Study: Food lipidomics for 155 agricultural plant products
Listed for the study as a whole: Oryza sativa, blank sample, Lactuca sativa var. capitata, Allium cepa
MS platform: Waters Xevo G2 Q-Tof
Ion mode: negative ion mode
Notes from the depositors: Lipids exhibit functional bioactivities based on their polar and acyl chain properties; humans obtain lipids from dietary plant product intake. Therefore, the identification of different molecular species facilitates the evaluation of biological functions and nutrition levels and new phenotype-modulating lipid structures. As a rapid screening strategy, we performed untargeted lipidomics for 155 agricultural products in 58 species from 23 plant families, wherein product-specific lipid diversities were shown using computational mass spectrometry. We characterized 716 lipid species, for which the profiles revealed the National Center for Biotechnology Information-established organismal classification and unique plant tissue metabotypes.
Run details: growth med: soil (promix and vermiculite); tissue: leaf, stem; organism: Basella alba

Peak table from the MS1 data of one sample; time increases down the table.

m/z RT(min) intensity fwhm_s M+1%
639.425 3.47 3.9e2 4 -
849.543 3.47 3.1e2 2 -
735.472 3.47 2.9e2 3 -
136.052 3.47 2.5e2 3 -
255.820 3.47 2.3e2 5 -
694.451 3.47 2.2e2 4 -
874.585 3.47 3.3e2 7 -
888.600 3.47 2.9e2 4 -
691.427 3.48 6.2e2 4 -
904.586 3.48 2.4e2 2 -
838.441 3.48 2.2e2 4 -
762.498 3.48 3.9e2 3 -
137.009 3.48 3.0e2 4 -
889.614 3.48 2.8e2 8 -
706.463 3.51 3.5e2 8 -
777.490 3.53 6.9e2 8 -
1024.587 3.53 4.8e2 6 -
691.450 3.60 6.5e2 4 -
824.537 3.62 7.6e2 9 -
975.575 3.62 5.9e2 4 -
123.059 3.62 2.4e2 10 -
1486.977 3.64 7.5e2 4 -
1491.003 3.64 3.2e2 4 -
780.488 3.64 2.5e2 7 -
693.456 3.65 7.4e2 9 -
830.523 3.65 6.1e2 5 -
829.514 3.65 5.2e2 6 -
671.462 3.65 4.3e2 5 -
779.503 3.66 4.8e2 7 -
1584.033 3.66 3.5e2 5 -
1576.006 3.66 2.3e2 6 -
756.471 3.69 4.2e2 9 -
176.841 3.72 7.1e2 29 -
845.416 3.74 6.4e2 11 -
1589.034 3.81 7.6e2 9 -
969.532 3.84 4.7e2 6 -
1458.004 3.84 4.6e2 8 -
1464.982 3.88 3.5e2 10 -
758.508 3.94 4.5e2 16 -
701.495 3.97 3.4e2 8 -
